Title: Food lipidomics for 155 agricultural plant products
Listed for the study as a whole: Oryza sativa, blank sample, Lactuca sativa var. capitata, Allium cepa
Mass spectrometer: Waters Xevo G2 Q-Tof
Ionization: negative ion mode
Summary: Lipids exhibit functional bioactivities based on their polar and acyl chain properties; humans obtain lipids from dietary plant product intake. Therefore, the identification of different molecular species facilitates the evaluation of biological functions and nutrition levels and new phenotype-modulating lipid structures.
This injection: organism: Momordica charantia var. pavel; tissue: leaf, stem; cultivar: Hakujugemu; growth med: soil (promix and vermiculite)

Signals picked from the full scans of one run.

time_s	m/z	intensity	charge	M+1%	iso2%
245	1582.1131	3.3e2	-	-	-
247	865.5681	4.8e2	-	-	-
247	737.5211	2.2e2	-	-	-
247	852.5621	7.7e2	-	-	-
247	615.4975	4.9e2	-	-	-
247	1584.1156	4.8e2	-	-	-
247	756.4894	4.3e2	-	-	-
247	142.8820	2.7e2	-	-	-
247	144.8798	2.6e2	-	-	-
248	792.5296	6.7e2	1	43	-
248	831.5573	4.0e2	-	-	-
248	784.5135	2.9e2	-	-	-
248	137.0033	2.3e2	-	-	-
248	1583.1091	2.0e2	-	-	-
248	889.5474	2.0e2	-	-	-
249	764.5359	6.1e2	-	-	-
249	1560.1106	5.2e2	-	-	-
250	158.9753	7.3e2	-	-	-
250	852.5789	7.1e2	-	-	-
250	1439.0140	2.5e2	-	-	-
251	1471.0561	2.8e2	-	-	-
251	1558.0922	2.4e2	-	-	-
252	397.3760	4.0e2	-	-	-
252	1561.1033	2.9e2	-	-	-
254	728.5274	4.9e2	-	-	-
255	977.6012	2.1e2	-	-	-
257	688.5048	4.2e2	-	-	-
258	773.5416	7.5e2	-	-	-
258	790.5437	6.1e2	-	-	-
258	683.4537	3.8e2	-	-	-
258	662.4870	2.9e2	-	-	-
258	794.5242	2.8e2	-	-	-
258	148.0517	2.5e2	-	-	-
258	774.5326	2.4e2	-	-	-
259	1507.0894	6.1e2	-	-	-
260	1534.1045	6.9e2	-	-	-
260	669.4585	3.2e2	-	-	-
260	846.4855	3.1e2	-	-	-
260	1586.1643	3.1e2	-	-	-
260	693.4552	3.0e2	-	-	-
261	849.5668	6.0e2	-	-	-
261	769.5526	4.2e2	-	-	-
261	820.5394	3.9e2	-	-	-
261	940.6767	3.5e2	-	-	-
261	866.5733	3.1e2	-	-	-
261	124.0536	2.9e2	-	-	-
261	880.5384	2.6e2	-	-	-
261	136.0531	2.0e2	-	-	-
262	811.5548	3.5e2	-	-	-
262	1587.1254	3.1e2	-	-	-
264	854.5871	7.0e2	-	-	-
264	845.5601	5.7e2	-	-	-
264	690.5102	4.7e2	-	-	-
264	896.5641	2.9e2	1	76	-
264	729.5192	2.5e2	-	-	-
265	843.5907	5.6e2	-	-	-
265	837.5742	3.8e2	-	-	-
265	718.5440	2.9e2	-	-	-
266	820.5528	4.8e2	-	-	-
266	715.5116	4.0e2	-	-	-
266	832.5979	3.6e2	-	-	-
266	814.5525	2.8e2	-	-	-
266	485.2702	2.2e2	-	-	-
266	795.5496	2.2e2	-	-	-
266	180.8381	7.1e2	-	-	-
266	158.9753	6.9e2	-	-	-
266	997.5211	2.1e2	-	-	-
267	940.5377	3.4e2	-	-	-
268	1014.5408	7.6e2	-	-	-
268	983.5101	7.3e2	1	63	-
268	1069.4939	7.2e2	-	-	-
268	1009.5183	4.0e2	-	-	-
268	987.5190	2.6e2	-	-	-
269	957.5306	7.2e2	-	-	-
269	1052.4426	5.6e2	-	-	-
269	955.6826	5.4e2	-	-	-
269	221.8417	4.2e2	-	-	-
269	1069.5494	2.8e2	-	-	-
269	1596.0212	2.8e2	-	-	-
269	955.0649	2.7e2	-	-	-
271	1003.4861	7.5e2	-	-	-
271	1085.3559	4.6e2	-	-	-
271	1027.5285	3.8e2	-	-	-
271	1063.5114	3.6e2	-	-	-
271	1093.3937	3.5e2	-	-	-
271	1046.5209	3.0e2	-	-	-
272	1019.5058	7.5e2	-	-	-
272	1006.5264	5.0e2	1	70	-
272	691.4455	3.8e2	-	-	-
272	137.0094	2.8e2	-	-	-
272	123.0550	2.4e2	-	-	-
273	945.4832	6.4e2	-	-	-
273	999.5427	5.6e2	-	-	-
273	1022.5219	3.9e2	-	-	-
273	973.5172	2.1e2	-	-	-
274	1029.5110	4.3e2	-	-	-
274	761.5953	3.3e2	-	-	-
274	1020.4893	3.1e2	-	-	-
274	924.6314	2.1e2	-	-	-
275	946.6796	4.9e2	-	-	-
275	740.5267	4.3e2	-	-	-
275	922.6468	7.4e2	-	-	-
275	1011.5340	7.0e2	-	-	-
275	818.5486	5.8e2	-	-	-
275	813.5396	5.5e2	-	-	-
275	712.4995	3.5e2	-	-	-
276	815.5464	6.5e2	1	68	-
276	794.5345	3.5e2	-	-	-
276	142.8835	2.8e2	-	-	-
276	856.6104	2.2e2	-	-	-
276	1012.5486	7.6e2	-	-	-
276	792.5490	7.2e2	1	42	59
276	669.4547	6.4e2	-	-	-
276	819.5498	5.3e2	-	-	-
276	714.5096	2.7e2	-	-	-
276	796.5512	2.6e2	-	-	-
276	947.6748	2.4e2	-	-	-
277	109.0404	6.9e2	-	-	-
277	1016.6598	5.8e2	-	-	-
277	814.5574	3.9e2	-	-	-
277	689.5145	3.8e2	-	-	-
277	915.5965	2.6e2	-	-	-
277	747.5194	2.5e2	-	-	-
277	739.5237	4.8e2	-	-	-
277	574.4832	4.6e2	-	-	-
277	712.4843	3.1e2	-	-	-
277	144.8817	6.8e2	-	-	-
277	923.6405	3.4e2	-	-	-
277	671.4562	3.1e2	-	-	-
278	1015.6567	6.2e2	-	-	-
278	695.4648	4.5e2	-	-	-
278	494.4541	3.2e2	-	-	-
278	1528.1288	3.0e2	-	-	-
278	845.5735	3.4e2	-	-	-
278	965.6453	3.4e2	-	-	-
278	871.6130	2.2e2	-	-	-
279	505.4241	3.6e2	-	-	-
279	870.6239	2.9e2	-	-	-
279	803.5628	5.5e2	-	-	-
279	898.5870	4.7e2	-	-	-
279	882.5515	4.2e2	-	-	-
279	672.4572	2.5e2	-	-	-
279	137.0110	2.3e2	-	-	-
280	425.3983	7.1e2	-	-	-
280	1013.5566	2.4e2	-	-	-
281	770.5680	6.3e2	-	-	-
281	669.4549	5.9e2	1	64	-
281	935.5124	4.6e2	-	-	-
281	873.5804	4.3e2	-	-	-
281	858.5974	2.2e2	-	-	-
281	965.5063	3.5e2	-	-	-
281	778.5537	3.1e2	-	-	-
281	819.5376	2.9e2	-	-	-
281	794.5475	2.8e2	-	-	-
281	762.6116	2.7e2	-	-	-
281	945.5678	2.6e2	-	-	-
281	101.9362	2.3e2	-	-	-
282	818.5573	5.4e2	-	-	-
282	822.5386	4.9e2	-	-	-
282	771.5893	2.8e2	-	-	-
282	743.5495	6.0e2	-	-	-
282	197.8103	5.7e2	-	-	-
282	827.5566	3.9e2	-	-	-
282	142.8828	3.9e2	-	-	-
282	857.6112	2.8e2	-	-	-
282	944.5471	2.8e2	-	-	-
282	716.5280	2.1e2	-	-	-
282	934.4951	7.5e2	1	66	-
282	824.5547	2.7e2	-	-	-
282	144.8838	2.6e2	-	-	-
282	199.8060	2.5e2	-	-	-
282	714.4907	2.2e2	-	-	-
282	884.5561	2.0e2	-	-	-
283	803.5481	3.4e2	-	-	-
283	950.4915	2.5e2	-	-	-
283	872.5679	7.4e2	-	-	-
283	669.4460	5.7e2	-	-	-
283	812.5326	4.6e2	-	-	-
283	683.4774	2.4e2	-	-	-
283	110.0417	2.2e2	-	-	-
285	989.5406	7.7e2	-	-	-
285	875.5242	5.3e2	-	-	-
285	995.5188	4.8e2	-	-	-
285	966.5056	4.6e2	-	-	-
285	971.5385	4.2e2	-	-	-
285	124.0502	4.1e2	-	-	-
285	123.0527	4.1e2	-	-	-
285	943.4929	3.6e2	1	71	-
285	1560.1891	3.5e2	-	-	-
285	106.0413	3.4e2	-	-	-
285	130.0383	3.2e2	-	-	-
285	765.6150	3.2e2	-	-	-
285	1552.1972	4.9e2	-	-	-
285	848.5719	3.2e2	-	-	-
285	1013.5062	3.0e2	-	-	-
285	150.0652	2.0e2	-	-	-
286	941.4801	7.2e2	-	-	-
287	995.6820	6.0e2	-	-	-
287	142.8798	2.5e2	-	-	-
288	1591.2411	6.8e2	-	-	-
